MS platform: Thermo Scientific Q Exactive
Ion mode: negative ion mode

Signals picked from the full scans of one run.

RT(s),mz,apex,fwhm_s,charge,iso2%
934,390.033,5.3e5,26,-,-
935,649.009,5.7e5,7,1,-
936,141.070,1.2e7,12,-,-
936,140.964,1.0e7,7,-,-
936,428.021,1.0e6,42,1,-
936,739.500,8.5e5,27,-,-
936,485.002,8.5e5,7,1,-
936,750.980,8.5e5,6,-,-
936,780.502,7.1e5,18,-,-
936,586.973,6.4e5,6,-,-
936,594.989,5.0e5,5,-,-
936,320.997,8.7e5,8,-,-
937,140.963,9.7e6,2,-,-
938,532.982,7.0e5,8,-,-
938,680.957,5.8e5,8,1,-
938,553.988,5.5e5,4,-,-
938,614.985,8.3e5,7,-,-
938,140.998,5.8e5,6,-,-
938,141.037,4.9e5,6,-,-
939,368.976,7.7e5,11,-,-
939,390.000,6.0e5,30,1,-
939,307.997,5.1e5,5,-,-
940,99.006,7.4e6,31,1,1
940,450.979,7.1e5,8,-,-
940,225.994,5.0e5,9,-,-
940,119.017,8.3e6,6,1,4
940,179.038,6.7e6,6,1,3
940,143.991,4.5e6,10,1,1
940,328.984,3.0e6,10,-,-
940,156.990,1.2e6,47,-,-
940,141.004,5.9e5,3,-,-
941,221.030,5.2e5,4,-,-
941,154.062,1.3e6,6,1,-
942,116.071,5.4e5,8,-,-
942,246.981,3.6e6,13,-,-
943,286.973,6.2e5,15,1,-
945,146.965,1.0e7,6,-,-
945,204.970,6.6e5,22,1,-
948,126.905,4.3e6,25,-,-
948,194.905,5.7e5,5,-,-
949,116.928,2.6e6,9,-,-
949,158.939,7.7e5,6,-,-
950,141.069,6.8e5,5,-,-
953,141.071,1.7e6,6,-,-
957,123.902,6.4e5,58,-,-
958,141.070,1.5e6,6,-,-
959,114.936,8.6e5,128,-,-
964,140.964,1.1e6,5,-,-
968,141.070,7.7e5,6,-,-
971,140.963,7.9e5,9,-,-
973,141.070,6.4e5,15,1,-
973,140.964,6.1e5,4,-,-
975,140.963,5.8e5,2,-,-
976,194.905,7.3e5,19,-,-
977,134.894,5.1e5,26,-,-
984,239.016,6.2e5,67,1,-
1057,186.124,1.2e6,26,1,-
1057,173.104,9.4e6,34,1,-
1057,131.082,2.6e6,35,1,-
1057,154.062,1.5e6,42,-,-
1062,145.098,1.7e7,33,1,-
